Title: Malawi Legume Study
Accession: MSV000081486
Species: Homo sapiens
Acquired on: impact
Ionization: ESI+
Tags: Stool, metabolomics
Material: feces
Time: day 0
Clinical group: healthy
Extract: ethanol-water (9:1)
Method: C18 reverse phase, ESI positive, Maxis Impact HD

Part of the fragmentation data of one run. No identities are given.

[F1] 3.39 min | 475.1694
299.1414[1.000]
338.9342[0.152]
419.9482[0.149]
304.8748[0.116]
303.0829[0.109]
317.9865[0.109]
348.9871[0.109]
295.9714[0.103]
300.1447[0.103]
371.1583[0.103]
271.1516[0.096]
386.9702[0.096]
211.1111[0.093]
305.1828[0.093]
394.0522[0.093]
176.0268[0.089]
303.9260[0.086]
394.9353[0.086]
225.0272[0.083]
282.8831[0.083]
313.9800[0.083]
406.4262[0.083]

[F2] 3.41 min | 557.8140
162.0490[1.000]
276.1356[0.984]
448.0188[0.693]
516.5122[0.645]
451.1604[0.629]
232.1250[0.564]
503.8076[0.564]
528.0259[0.564]
526.1887[0.532]
555.3093[0.532]
229.9111[0.516]
393.1620[0.516]
452.0564[0.516]
205.0074[0.500]
420.1599[0.500]
443.1988[0.500]
444.9546[0.500]
497.1024[0.500]
551.3031[0.500]
287.3481[0.484]
451.6854[0.484]
533.3976[0.484]

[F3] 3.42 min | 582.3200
582.3221[1.000]
579.3198[0.089]
571.8326[0.062]
580.3437[0.056]
579.8127[0.045]
188.1001[0.043]
166.0886[0.032]
319.0319[0.025]
571.3290[0.025]
580.2892[0.025]
352.9368[0.025]
484.8664[0.024]
484.9592[0.023]
523.3270[0.022]
441.4172[0.022]
81.0627[0.020]
159.0863[0.019]
580.7887[0.019]
246.1325[0.019]
219.1186[0.018]
371.0676[0.018]
398.4595[0.018]

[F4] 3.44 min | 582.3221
582.3205[1.000]
579.8100[0.124]
580.3483[0.118]
571.8393[0.109]
571.3386[0.078]
579.3029[0.074]
579.8462[0.070]
177.1138[0.039]
144.0767[0.034]
178.0984[0.032]
188.1028[0.032]
276.1536[0.030]
445.1101[0.030]
549.0416[0.029]
201.0076[0.027]
232.1303[0.027]
347.8929[0.026]
463.9365[0.026]
287.1427[0.025]
437.9427[0.025]
474.7635[0.025]
530.2839[0.025]

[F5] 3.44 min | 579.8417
571.3331[1.000]
390.9880[0.696]
226.0477[0.633]
89.0575[0.620]
265.1674[0.532]
232.1316[0.494]
533.7120[0.494]
139.9092[0.443]
144.0762[0.443]
276.1598[0.443]
130.9954[0.430]
539.1134[0.430]
512.2873[0.418]
161.9260[0.405]
357.2168[0.405]
521.2566[0.392]
480.0505[0.380]
300.9660[0.367]
371.9718[0.367]
451.7036[0.367]
469.9858[0.367]
496.7583[0.367]

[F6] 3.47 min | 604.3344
604.3340[1.000]
601.3262[0.165]
593.8513[0.073]
601.8343[0.057]
601.8702[0.055]
133.0894[0.053]
492.3555[0.049]
219.1142[0.044]
276.1544[0.042]
320.2012[0.041]
497.7264[0.041]
353.9759[0.040]
412.9182[0.040]
577.6909[0.037]
502.7077[0.036]
256.1613[0.035]
478.1544[0.035]
485.2021[0.035]
417.1788[0.034]
430.2089[0.034]
506.1841[0.034]
178.1111[0.033]

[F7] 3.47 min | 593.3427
343.1638[1.000]
591.3157[0.703]
89.0583[0.223]
133.0861[0.171]
344.1669[0.161]
466.2336[0.091]
232.1277[0.077]
211.1250[0.068]
188.1028[0.067]
284.1444[0.061]
177.1075[0.056]
283.1444[0.050]
406.2099[0.047]
317.0757[0.046]
234.1063[0.044]
306.0160[0.044]
416.9142[0.044]
467.2232[0.044]
483.7832[0.043]
99.0443[0.040]
166.0916[0.040]
373.2089[0.040]

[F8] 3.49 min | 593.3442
343.1625[1.000]
591.3196[0.528]
344.1633[0.256]
345.1693[0.053]
468.2420[0.042]
211.1255[0.041]
133.0842[0.039]
246.0708[0.039]
591.2235[0.038]
210.1185[0.036]
345.9998[0.036]
503.4718[0.036]
89.0584[0.034]
467.2413[0.033]
392.2458[0.032]
425.9877[0.032]
254.1458[0.031]
265.1359[0.031]
269.1263[0.031]
221.1017[0.030]
322.0618[0.030]
380.0986[0.030]

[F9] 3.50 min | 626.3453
626.3488[1.000]
623.0278[0.980]
624.0303[0.305]
623.8632[0.149]
624.3750[0.104]
623.3494[0.070]
541.0112[0.062]
615.3574[0.061]
622.0111[0.060]
133.0845[0.047]
320.1805[0.044]
177.1097[0.043]
285.9544[0.040]
332.9417[0.038]
411.9926[0.036]
185.9564[0.033]
622.9293[0.032]
268.9198[0.032]
206.9685[0.031]
251.0848[0.031]
415.9641[0.030]
498.2164[0.030]

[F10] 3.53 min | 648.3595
648.3607[1.000]
645.8901[0.261]
646.3829[0.105]
637.8768[0.079]
337.1185[0.066]
637.3809[0.043]
133.0851[0.042]
632.9899[0.034]
89.0572[0.034]
566.1871[0.034]
218.1009[0.033]
276.1606[0.032]
645.0066[0.031]
285.0628[0.028]
510.6897[0.028]
144.0847[0.027]
396.2141[0.027]
559.4583[0.027]
645.3323[0.027]
645.4874[0.027]
289.9427[0.026]
471.1148[0.026]

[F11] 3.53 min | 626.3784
623.0294[1.000]
624.0366[0.428]
133.0854[0.356]
89.0585[0.349]
177.1112[0.311]
199.1217[0.123]
267.9487[0.123]
623.9511[0.114]
134.0900[0.105]
287.9487[0.105]
559.0092[0.098]
624.3703[0.096]
247.9345[0.092]
622.3323[0.092]
80.0557[0.090]
239.9538[0.089]
283.1800[0.087]
375.9626[0.080]
351.9541[0.078]
243.1502[0.076]
570.2443[0.070]
622.9271[0.070]

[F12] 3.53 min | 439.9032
438.2292[1.000]
437.8981[0.785]
439.9009[0.726]
177.0554[0.277]
251.0770[0.201]
210.1182[0.182]
265.1569[0.175]
133.0865[0.171]
414.2616[0.157]
400.4021[0.153]
438.3598[0.153]
339.2210[0.150]
242.2290[0.135]
152.0538[0.131]
144.0752[0.128]
277.0986[0.128]
177.1124[0.124]
397.0166[0.124]
195.0922[0.117]
383.9418[0.117]
397.9576[0.117]
140.0570[0.109]

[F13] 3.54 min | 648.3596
648.3585[1.000]
177.1112[0.261]
89.0579[0.248]
645.8981[0.176]
646.3838[0.141]
80.0558[0.132]
283.1714[0.132]
133.0837[0.116]
112.9894[0.113]
337.1095[0.110]
326.9473[0.107]
354.3744[0.107]
355.0426[0.107]
376.2860[0.104]
517.3989[0.104]
256.2052[0.101]
602.7418[0.101]
496.1833[0.097]
502.6808[0.097]
525.9775[0.097]
573.7723[0.097]
282.0246[0.094]

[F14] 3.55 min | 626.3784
623.0274[1.000]
624.0289[0.295]
89.0582[0.217]
245.9355[0.141]
246.9158[0.141]
133.0845[0.138]
177.1121[0.111]
413.9760[0.096]
290.0037[0.072]
393.9715[0.071]
335.9907[0.069]
622.9592[0.069]
289.9359[0.067]
621.3451[0.067]
155.0993[0.064]
287.9492[0.064]
164.1205[0.063]
291.9398[0.063]
199.1309[0.061]
84.0782[0.059]
211.0346[0.059]
542.0096[0.059]

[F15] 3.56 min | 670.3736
670.3705[1.000]
668.4036[0.137]
667.9037[0.099]
659.3860[0.092]
204.0833[0.070]
590.8638[0.062]
89.0601[0.060]
667.8657[0.060]
603.5185[0.059]
466.8684[0.055]
201.0973[0.053]
473.1719[0.049]
232.1292[0.047]
347.1455[0.047]
619.3540[0.047]
667.3806[0.047]
444.2404[0.046]
554.5406[0.046]
173.1345[0.045]
324.3584[0.045]
190.1182[0.043]
239.1496[0.043]

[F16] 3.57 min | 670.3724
670.3705[1.000]
133.0856[0.170]
177.1128[0.138]
89.0567[0.121]
543.0372[0.119]
221.1402[0.099]
300.9324[0.093]
667.8967[0.082]
498.1301[0.080]
117.0824[0.075]
243.1392[0.075]
513.3765[0.075]
146.0965[0.073]
659.1087[0.073]
199.1316[0.071]
243.8451[0.071]
452.9754[0.071]
593.4648[0.071]
444.1780[0.069]
421.1103[0.065]
501.0645[0.065]
659.8899[0.065]

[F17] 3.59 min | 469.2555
469.2544[1.000]
467.2514[0.395]
166.0905[0.124]
218.0919[0.069]
144.0741[0.061]
177.1112[0.053]
466.8907[0.052]
89.0567[0.051]
117.0898[0.050]
466.2779[0.043]
384.3780[0.042]
429.9354[0.042]
463.1938[0.042]
279.8280[0.041]
430.0978[0.041]
188.0994[0.039]
358.9801[0.039]
424.2928[0.039]
340.6578[0.038]
403.2621[0.038]
133.0088[0.036]
255.1399[0.036]

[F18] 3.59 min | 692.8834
692.8858[1.000]
689.8884[0.206]
690.4079[0.167]
690.8849[0.164]
613.0743[0.120]
87.0424[0.117]
234.1329[0.102]
89.0594[0.096]
210.1168[0.094]
521.6160[0.094]
599.0186[0.089]
83.0214[0.086]
480.0768[0.086]
582.1553[0.086]
133.0858[0.083]
445.2149[0.083]
592.2582[0.083]
472.1880[0.081]
618.4480[0.078]
691.3186[0.078]
352.8830[0.076]
477.8988[0.076]

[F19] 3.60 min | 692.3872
692.3851[1.000]
689.8851[0.228]
133.0819[0.147]
177.1145[0.128]
658.9789[0.114]
243.1478[0.112]
89.0581[0.104]
362.8292[0.096]
599.6272[0.088]
384.1549[0.071]
477.9899[0.071]
199.1128[0.067]
540.1193[0.067]
675.6395[0.067]
417.2071[0.065]
545.8983[0.065]
577.2938[0.065]
604.1199[0.065]
615.8655[0.065]
117.0917[0.063]
403.0091[0.063]
455.3205[0.063]

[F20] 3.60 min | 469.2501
467.2488[1.000]
469.2516[0.374]
133.0847[0.335]
89.0580[0.321]
166.0946[0.179]
221.1339[0.165]
251.0798[0.165]
177.1088[0.162]
239.1539[0.159]
412.2855[0.138]
178.1162[0.124]
144.0726[0.118]
265.1949[0.115]
146.0968[0.112]
80.0536[0.109]
102.0689[0.109]
111.0708[0.109]
431.2991[0.106]
199.1271[0.103]
232.1275[0.100]
317.1580[0.100]
392.0609[0.100]

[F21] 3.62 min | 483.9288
483.9320[1.000]
482.2623[0.541]
481.9200[0.536]
464.2816[0.285]
465.2900[0.211]
89.0597[0.139]
251.0814[0.111]
207.0504[0.091]
188.1055[0.089]
232.1310[0.076]
481.8578[0.067]
294.1002[0.064]
320.6874[0.062]
221.1316[0.059]
326.8647[0.059]
175.0978[0.058]
428.2749[0.058]
294.8286[0.056]
339.2675[0.056]
190.1161[0.053]
133.0853[0.052]
417.1032[0.052]

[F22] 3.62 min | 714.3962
714.3950[1.000]
711.9218[0.212]
712.4033[0.161]
712.4428[0.117]
177.1130[0.103]
580.6395[0.089]
657.2291[0.089]
712.8203[0.084]
605.0927[0.082]
244.1264[0.078]
280.8150[0.076]
536.2260[0.076]
186.1327[0.074]
188.1082[0.068]
632.0110[0.068]
199.0948[0.066]
280.0314[0.064]
530.8617[0.064]
594.9434[0.064]
703.9033[0.064]
89.0584[0.062]
345.7769[0.062]

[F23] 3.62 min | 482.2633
482.2566[1.000]
474.9348[0.664]
144.0765[0.621]
207.0579[0.543]
161.1276[0.483]
465.2824[0.466]
188.1053[0.457]
177.1084[0.431]
124.0815[0.328]
233.0675[0.328]
118.0447[0.319]
132.9313[0.311]
241.1437[0.293]
322.9747[0.293]
228.9015[0.284]
283.1683[0.284]
464.2836[0.284]
166.0888[0.276]
252.0841[0.276]
309.1745[0.276]
327.9037[0.276]
294.8299[0.267]

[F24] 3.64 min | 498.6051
498.6073[1.000]
496.6039[0.728]
496.9329[0.726]
133.0884[0.197]
89.0594[0.149]
467.1973[0.096]
220.8882[0.092]
232.1383[0.092]
262.1259[0.090]
224.1346[0.082]
407.1701[0.080]
137.0616[0.076]
207.9514[0.073]
431.4975[0.073]
255.0108[0.071]
175.0937[0.069]
210.1152[0.069]
480.2376[0.069]
276.1459[0.067]
437.3598[0.067]
107.0843[0.065]
188.0762[0.065]

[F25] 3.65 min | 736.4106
736.4072[1.000]
734.4457[0.248]
699.1577[0.129]
671.3712[0.106]
371.4291[0.103]
587.2326[0.095]
676.1715[0.095]
731.8728[0.095]
733.8668[0.095]
620.4455[0.092]
477.9901[0.090]
523.2516[0.087]
630.2988[0.087]
538.6281[0.084]
391.1078[0.082]
437.1532[0.082]
527.5151[0.082]
621.1998[0.082]
133.0866[0.079]
513.7628[0.079]
594.3448[0.079]
223.1699[0.077]

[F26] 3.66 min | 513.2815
513.2772[1.000]
511.6077[0.455]
511.2705[0.434]
177.1067[0.115]
235.7941[0.115]
89.0582[0.109]
155.0626[0.099]
221.1174[0.092]
455.7530[0.076]
242.1006[0.075]
166.0886[0.071]
279.8256[0.069]
462.2563[0.069]
331.1714[0.068]
276.1530[0.064]
168.0477[0.062]
250.1334[0.062]
177.0544[0.061]
415.3215[0.061]
333.9044[0.059]
353.8999[0.057]
506.2793[0.057]

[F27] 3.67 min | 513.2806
513.2783[1.000]
511.6026[0.639]
511.2769[0.471]
89.0572[0.220]
188.1026[0.150]
133.0829[0.146]
137.0632[0.122]
283.1727[0.122]
221.1340[0.116]
124.0833[0.108]
265.1526[0.104]
472.7777[0.104]
394.9182[0.102]
175.0255[0.092]
492.0110[0.086]
207.0544[0.084]
155.1035[0.082]
177.0581[0.082]
120.0697[0.078]
177.1130[0.074]
266.1571[0.074]
277.1003[0.074]

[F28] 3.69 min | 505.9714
89.0592[1.000]
133.0856[0.969]
177.1132[0.729]
155.0986[0.225]
102.0670[0.223]
124.0804[0.212]
146.0946[0.202]
221.1364[0.176]
111.0707[0.156]
164.1039[0.135]
200.1326[0.135]
239.1488[0.128]
134.0884[0.097]
173.0367[0.092]
175.0927[0.084]
80.0519[0.082]
144.0851[0.082]
235.9737[0.074]
418.4784[0.074]
441.0426[0.067]
445.9899[0.065]
483.7183[0.065]

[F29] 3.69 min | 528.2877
528.2928[1.000]
526.2833[0.579]
525.9546[0.442]
526.6151[0.416]
133.0886[0.212]
166.0886[0.202]
89.0596[0.179]
510.4085[0.123]
177.1127[0.121]
511.2832[0.100]
207.0557[0.098]
150.1023[0.091]
228.9130[0.091]
337.2555[0.088]
371.0434[0.081]
387.0420[0.081]
450.1213[0.081]
479.2291[0.081]
373.0253[0.079]
520.6191[0.079]
187.0199[0.077]
419.2197[0.077]

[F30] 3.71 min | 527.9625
133.0851[1.000]
525.9481[0.795]
89.0588[0.636]
177.1144[0.506]
526.2819[0.482]
188.1001[0.439]
166.0913[0.352]
146.0924[0.332]
87.0480[0.300]
190.1195[0.257]
80.0536[0.245]
144.0776[0.233]
276.1503[0.229]
254.1362[0.225]
197.0783[0.182]
210.1163[0.182]
412.2874[0.174]
141.0603[0.166]
221.1331[0.150]
218.1106[0.146]
232.1260[0.146]
524.9915[0.146]

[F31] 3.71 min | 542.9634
540.6194[1.000]
542.9653[0.846]
540.9700[0.494]
541.2928[0.434]
337.2549[0.270]
277.0938[0.242]
535.6218[0.230]
133.0871[0.182]
412.2730[0.160]
235.7964[0.157]
535.3141[0.157]
532.2947[0.154]
232.1260[0.151]
540.9270[0.148]
342.1916[0.142]
141.1082[0.138]
89.0599[0.135]
201.1261[0.135]
240.1133[0.135]
525.9534[0.129]
141.0048[0.120]
221.1353[0.116]

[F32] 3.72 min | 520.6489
133.0850[1.000]
177.1108[0.554]
89.0580[0.496]
102.0659[0.373]
124.0789[0.215]
155.0977[0.194]
164.1036[0.155]
146.0947[0.146]
87.0447[0.129]
168.1061[0.096]
221.1394[0.096]
190.1206[0.095]
166.0903[0.093]
199.1270[0.090]
188.1029[0.083]
243.1474[0.080]
131.0669[0.079]
265.1639[0.074]
117.0882[0.068]
489.4063[0.058]
268.9703[0.056]
124.0512[0.054]

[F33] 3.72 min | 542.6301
542.6292[1.000]
540.6276[0.464]
540.9592[0.400]
251.0784[0.164]
89.0579[0.141]
177.1161[0.136]
166.0912[0.111]
276.1569[0.108]
133.0841[0.091]
535.6372[0.088]
524.9219[0.086]
500.2241[0.077]
199.1279[0.070]
218.1084[0.070]
233.0679[0.068]
178.1305[0.067]
319.6806[0.065]
254.1362[0.064]
146.0996[0.062]
263.8279[0.061]
380.7031[0.061]
337.2445[0.056]

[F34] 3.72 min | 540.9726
89.0583[1.000]
177.1145[0.883]
144.0771[0.731]
133.0857[0.676]
371.0867[0.586]
188.1032[0.476]
298.1693[0.435]
190.1169[0.386]
246.1288[0.290]
468.1380[0.290]
286.1802[0.276]
138.0817[0.269]
178.1175[0.269]
283.1728[0.269]
250.9156[0.255]
267.0299[0.255]
411.1587[0.255]
199.1180[0.248]
155.0190[0.241]
163.0256[0.241]
175.0985[0.241]
221.1379[0.235]

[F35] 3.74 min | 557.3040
557.3058[1.000]
555.6378[0.324]
555.3002[0.289]
188.1048[0.144]
133.0872[0.135]
554.2381[0.089]
89.0584[0.078]
166.0878[0.077]
227.1010[0.067]
276.1537[0.057]
490.3297[0.057]
108.0938[0.051]
266.1632[0.051]
328.2527[0.051]
155.0693[0.050]
550.3126[0.048]
471.7455[0.047]
549.9808[0.044]
329.1732[0.042]
491.1926[0.041]
265.1054[0.040]
553.7764[0.040]

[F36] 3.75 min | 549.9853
133.0850[1.000]
89.0582[0.901]
177.1109[0.780]
199.1238[0.473]
155.0989[0.305]
146.0923[0.293]
87.0437[0.218]
221.1389[0.210]
188.1029[0.188]
178.1143[0.149]
254.1454[0.143]
265.1574[0.134]
210.1187[0.130]
168.1054[0.127]
111.0763[0.125]
276.1510[0.109]
166.0899[0.105]
232.1297[0.102]
144.0768[0.093]
243.1493[0.086]
90.0606[0.083]
536.2299[0.082]

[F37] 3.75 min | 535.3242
133.0861[1.000]
177.1128[0.637]
89.0576[0.631]
124.0785[0.375]
146.0967[0.262]
168.1044[0.262]
199.1232[0.257]
102.0691[0.224]
80.0634[0.189]
221.1400[0.180]
484.2459[0.171]
148.0083[0.165]
192.8808[0.150]
460.8892[0.136]
529.2500[0.130]
210.1203[0.121]
376.4648[0.118]
155.1005[0.112]
432.0482[0.109]
288.0743[0.106]
491.8863[0.106]
164.1015[0.103]

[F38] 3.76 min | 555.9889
554.2402[1.000]
89.0589[0.996]
133.0841[0.656]
177.1109[0.437]
221.1335[0.304]
166.0901[0.248]
124.0805[0.233]
102.0669[0.215]
536.2330[0.184]
188.1009[0.180]
168.1117[0.177]
232.1293[0.160]
500.2075[0.153]
518.2178[0.153]
144.0722[0.146]
146.0932[0.140]
214.1263[0.122]
537.2281[0.117]
155.0993[0.111]
330.9811[0.100]
210.1097[0.098]
525.2732[0.098]

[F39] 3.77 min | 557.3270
554.2438[1.000]
133.0842[0.862]
89.0590[0.831]
555.2415[0.623]
177.1128[0.531]
221.1385[0.312]
124.0800[0.200]
518.2213[0.167]
254.1415[0.149]
537.2346[0.140]
166.0915[0.136]
199.1308[0.136]
175.0975[0.129]
210.1262[0.129]
213.7843[0.127]
555.3017[0.121]
555.6236[0.114]
80.0524[0.112]
347.0011[0.112]
501.2054[0.112]
146.0949[0.103]
102.0582[0.096]

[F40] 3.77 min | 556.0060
554.2386[1.000]
89.0581[0.198]
133.0849[0.177]
536.2270[0.151]
166.0901[0.147]
124.0793[0.144]
188.1038[0.115]
177.1152[0.113]
221.1319[0.095]
500.2068[0.076]
554.1642[0.074]
146.0943[0.070]
300.1943[0.068]
254.1264[0.066]
518.2428[0.066]
519.2172[0.066]
522.8570[0.058]
178.9620[0.057]
120.0790[0.056]
437.2288[0.056]
524.2431[0.056]
182.0773[0.054]

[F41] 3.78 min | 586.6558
586.6548[1.000]
584.9944[0.203]
133.0846[0.164]
343.1617[0.159]
89.0587[0.147]
584.6556[0.141]
188.1026[0.133]
166.0892[0.102]
133.0640[0.083]
419.2395[0.063]
177.1116[0.062]
579.3364[0.059]
258.1378[0.058]
232.1304[0.056]
475.0083[0.056]
251.0782[0.053]
254.1395[0.053]
309.1303[0.053]
583.5627[0.051]
220.0367[0.049]
279.8176[0.049]
377.9807[0.048]

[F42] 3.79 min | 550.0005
133.0858[1.000]
89.0600[0.827]
518.2261[0.479]
177.1092[0.439]
155.0993[0.362]
452.2714[0.362]
146.0989[0.286]
221.1389[0.260]
536.2184[0.250]
308.0446[0.219]
534.8309[0.214]
536.7335[0.204]
506.9852[0.199]
343.1652[0.194]
243.1516[0.189]
341.1093[0.189]
428.1066[0.189]
322.9304[0.184]
339.2170[0.184]
345.7383[0.184]
547.3157[0.184]
407.2152[0.179]

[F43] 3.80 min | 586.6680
133.0866[1.000]
166.0901[0.942]
89.0587[0.934]
177.1142[0.688]
221.1389[0.553]
343.1638[0.533]
102.0683[0.377]
585.0036[0.315]
144.0786[0.311]
346.1915[0.311]
579.6610[0.295]
188.0984[0.291]
131.0702[0.266]
146.0951[0.266]
117.0880[0.262]
251.0775[0.238]
465.2146[0.225]
265.1569[0.221]
511.3852[0.213]
584.6447[0.213]
301.1794[0.201]
298.1687[0.193]

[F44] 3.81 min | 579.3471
89.0585[1.000]
133.0861[0.938]
177.1127[0.902]
155.0979[0.607]
199.1233[0.436]
265.1662[0.325]
102.0676[0.313]
221.1359[0.275]
124.0807[0.260]
80.0542[0.248]
146.0935[0.212]
87.0423[0.179]
166.0878[0.168]
219.1159[0.163]
353.2150[0.125]
146.0762[0.119]
276.1508[0.107]
168.1074[0.099]
503.2974[0.096]
90.0624[0.089]
161.1161[0.080]
203.1206[0.074]

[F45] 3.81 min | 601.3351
601.3352[1.000]
133.0858[0.689]
599.6727[0.433]
599.3226[0.390]
89.0581[0.359]
166.0953[0.195]
131.0701[0.157]
146.0941[0.143]
276.1536[0.126]
221.1454[0.123]
468.2358[0.107]
80.0532[0.105]
175.0951[0.105]
102.0685[0.098]
179.1196[0.093]
227.1274[0.093]
144.0772[0.073]
393.2058[0.073]
571.7783[0.071]
594.3572[0.071]
124.0792[0.069]
510.0214[0.069]

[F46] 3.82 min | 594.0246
133.0848[1.000]
89.0586[0.713]
177.1099[0.657]
155.0995[0.537]
221.1378[0.437]
199.1243[0.298]
591.3105[0.294]
343.1622[0.274]
146.0936[0.269]
87.0415[0.188]
80.0540[0.185]
124.0812[0.178]
102.0667[0.147]
134.0881[0.112]
592.3194[0.110]
243.1467[0.102]
353.2209[0.099]
344.1758[0.096]
164.1026[0.089]
190.1213[0.079]
212.1311[0.075]
265.1624[0.073]

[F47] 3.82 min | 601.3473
177.1103[1.000]
89.0575[0.836]
133.0838[0.695]
188.1044[0.360]
199.1205[0.341]
254.1369[0.280]
221.1365[0.266]
155.0979[0.260]
144.0766[0.247]
166.0923[0.244]
168.1044[0.213]
243.1561[0.202]
124.0765[0.188]
276.1485[0.180]
210.1167[0.172]
295.6870[0.150]
599.6601[0.150]
107.0659[0.130]
298.1692[0.127]
309.1696[0.125]
219.1221[0.119]
506.9445[0.119]

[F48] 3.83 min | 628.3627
412.2806[1.000]
466.3137[0.574]
430.2919[0.445]
448.3030[0.377]
337.2514[0.356]
413.2855[0.319]
319.2396[0.170]
431.2992[0.167]
338.2529[0.154]
467.3160[0.144]
213.1632[0.104]
227.1788[0.087]
133.0847[0.084]
199.1475[0.072]
209.1328[0.071]
449.3038[0.067]
227.1419[0.066]
211.1458[0.063]
158.0766[0.062]
414.2882[0.060]
89.0571[0.054]
159.1165[0.050]

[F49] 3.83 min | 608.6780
133.0857[1.000]
89.0588[0.456]
177.1118[0.390]
221.1405[0.226]
199.1260[0.141]
131.0654[0.107]
102.0672[0.099]
111.0712[0.092]
265.1621[0.090]
219.1182[0.087]
87.0409[0.085]
243.1481[0.075]
178.1135[0.071]
168.1078[0.069]
232.1264[0.062]
144.0768[0.057]
155.0950[0.057]
450.2258[0.057]
175.0959[0.056]
117.0876[0.054]
327.1961[0.054]
271.1810[0.053]

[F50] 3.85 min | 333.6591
333.6573[1.000]
324.6567[0.746]
158.9953[0.149]
316.1650[0.129]
197.1369[0.109]
262.1395[0.088]
211.1490[0.079]
286.9533[0.079]
179.0957[0.077]
300.9807[0.077]
324.9175[0.077]
81.0670[0.072]
288.0203[0.070]
325.1562[0.068]
326.1617[0.068]
210.1011[0.066]
266.2096[0.066]
161.0821[0.061]
302.9555[0.061]
86.0954[0.059]
244.1270[0.057]
230.7655[0.055]

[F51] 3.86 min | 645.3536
645.3551[1.000]
643.3515[0.344]
177.1084[0.173]
133.0845[0.169]
638.3625[0.160]
89.0584[0.156]
643.6904[0.117]
522.2988[0.094]
221.1373[0.091]
323.8439[0.087]
232.1230[0.073]
638.7097[0.072]
488.2503[0.068]
328.1859[0.064]
210.1175[0.063]
368.1924[0.063]
448.2968[0.061]
219.1058[0.057]
466.3268[0.057]
207.0512[0.055]
430.2958[0.055]
523.3003[0.053]

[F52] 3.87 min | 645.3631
645.3571[1.000]
643.6951[0.338]
133.0840[0.285]
232.1268[0.231]
89.0567[0.219]
166.0884[0.207]
643.3467[0.188]
301.8442[0.180]
177.1118[0.176]
188.0999[0.170]
638.3515[0.122]
298.1623[0.109]
199.1223[0.104]
210.1095[0.096]
243.1457[0.095]
221.1400[0.094]
222.1374[0.090]
254.1426[0.089]
155.0956[0.082]
622.0316[0.078]
276.1455[0.075]
144.0749[0.071]

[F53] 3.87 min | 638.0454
89.0583[1.000]
133.0845[0.886]
177.1086[0.593]
155.0975[0.270]
124.0799[0.266]
221.1357[0.253]
243.1501[0.250]
102.0680[0.214]
87.0418[0.208]
166.0876[0.156]
175.0946[0.114]
265.1692[0.114]
232.1205[0.109]
146.0931[0.103]
212.1298[0.098]
481.2615[0.096]
188.1014[0.094]
564.6369[0.088]
199.1227[0.086]
221.2451[0.086]
276.1558[0.084]
113.0579[0.081]

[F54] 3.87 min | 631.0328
412.2773[1.000]
430.2900[0.839]
337.2474[0.522]
448.3021[0.416]
133.0852[0.398]
431.2953[0.369]
413.2819[0.361]
466.3118[0.351]
89.0578[0.277]
177.1097[0.247]
319.2416[0.245]
449.3063[0.221]
144.0751[0.129]
199.1553[0.129]
232.1296[0.124]
467.3087[0.117]
241.1551[0.111]
209.1298[0.106]
254.1402[0.101]
155.0987[0.097]
178.1129[0.092]
243.1720[0.092]

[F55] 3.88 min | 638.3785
133.0852[1.000]
177.1095[0.847]
89.0583[0.779]
221.1366[0.535]
243.1505[0.328]
124.0803[0.269]
155.0987[0.249]
102.0672[0.240]
146.0911[0.225]
199.1221[0.201]
166.0907[0.157]
265.1622[0.141]
80.0541[0.105]
144.0775[0.102]
164.1065[0.096]
90.0610[0.089]
327.1992[0.083]
235.8165[0.081]
552.8388[0.072]
526.4924[0.071]
131.0672[0.068]
635.9989[0.068]

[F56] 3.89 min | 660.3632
660.3616[1.000]
133.0827[0.607]
177.1101[0.540]
89.0581[0.460]
144.0746[0.256]
658.3712[0.241]
658.6966[0.236]
658.0167[0.229]
188.1001[0.192]
102.0672[0.174]
166.0874[0.157]
221.1310[0.149]
210.1213[0.144]
232.1275[0.142]
395.7476[0.139]
199.1215[0.134]
265.1548[0.127]
146.0884[0.122]
655.7133[0.122]
155.0948[0.119]
437.2396[0.109]
175.0966[0.107]

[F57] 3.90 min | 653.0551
89.0578[1.000]
133.0836[0.797]
177.1108[0.753]
221.1364[0.544]
155.0996[0.475]
199.1210[0.315]
168.1032[0.247]
124.0809[0.235]
265.1610[0.225]
188.1020[0.207]
178.1138[0.199]
243.1478[0.190]
190.1160[0.188]
146.0899[0.158]
144.0789[0.143]
102.0660[0.136]
134.0869[0.122]
650.3442[0.121]
353.2173[0.111]
164.1030[0.106]
651.3479[0.096]
166.0892[0.090]

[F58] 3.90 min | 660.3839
89.0574[1.000]
177.1081[0.614]
133.0854[0.433]
232.1262[0.287]
658.0296[0.266]
254.1397[0.252]
658.3400[0.215]
166.0872[0.195]
125.1689[0.191]
90.0621[0.188]
115.0736[0.188]
131.0713[0.184]
485.2942[0.184]
538.3033[0.181]
155.0972[0.174]
447.0324[0.174]
652.6169[0.174]
144.0757[0.171]
199.1257[0.167]
657.2294[0.167]
221.1377[0.160]
188.0814[0.157]

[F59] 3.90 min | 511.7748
511.7774[1.000]
89.0580[0.890]
133.0834[0.718]
510.2723[0.614]
177.1137[0.414]
232.1273[0.379]
155.0990[0.318]
144.0760[0.282]
336.6901[0.229]
438.2247[0.229]
102.0682[0.218]
188.0947[0.218]
509.0231[0.200]
207.0527[0.189]
277.0860[0.182]
227.0984[0.179]
251.0786[0.179]
174.0691[0.175]
280.1483[0.157]
341.3658[0.157]
254.1361[0.154]
320.6971[0.150]

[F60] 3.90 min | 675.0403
675.0392[1.000]
133.0845[0.527]
177.1085[0.475]
89.0581[0.463]
673.3747[0.396]
673.0297[0.318]
166.0863[0.223]
210.1192[0.161]
221.1367[0.147]
144.0758[0.145]
672.6935[0.135]
175.0879[0.125]
667.7195[0.115]
213.8014[0.099]
353.1979[0.095]
672.0575[0.095]
251.0814[0.085]
652.9695[0.085]
355.7007[0.083]
525.2778[0.083]
305.1512[0.082]
199.1243[0.080]

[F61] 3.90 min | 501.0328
133.0843[1.000]
89.0588[0.635]
177.1091[0.550]
102.0666[0.367]
124.0796[0.343]
221.1356[0.217]
146.0921[0.174]
499.2664[0.124]
196.0802[0.121]
188.1028[0.108]
235.7841[0.099]
155.0997[0.088]
343.6961[0.086]
80.0541[0.080]
219.1271[0.080]
166.0917[0.077]
237.1378[0.077]
321.1921[0.077]
437.2179[0.075]
315.8853[0.072]
163.0656[0.067]
282.9565[0.067]

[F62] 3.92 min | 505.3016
133.0832[1.000]
89.0582[0.510]
177.1113[0.464]
102.0667[0.403]
188.1035[0.311]
146.0868[0.268]
155.0990[0.222]
144.0767[0.181]
124.0817[0.179]
210.1122[0.168]
232.1297[0.163]
174.0717[0.158]
199.1258[0.156]
166.0869[0.145]
178.7848[0.130]
131.0693[0.125]
87.0421[0.120]
307.7871[0.117]
393.2015[0.115]
135.0879[0.112]
148.9008[0.105]
240.1162[0.102]

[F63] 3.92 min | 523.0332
133.0838[1.000]
523.0324[0.805]
188.1005[0.730]
521.5280[0.667]
166.0874[0.601]
89.0582[0.453]
521.2874[0.429]
210.1166[0.288]
520.5199[0.261]
251.0787[0.240]
232.1321[0.237]
177.1104[0.231]
190.0913[0.204]
199.1173[0.189]
393.2060[0.189]
102.0662[0.183]
137.0594[0.174]
174.0246[0.165]
233.0735[0.159]
138.0353[0.156]
146.0604[0.153]
468.6537[0.153]
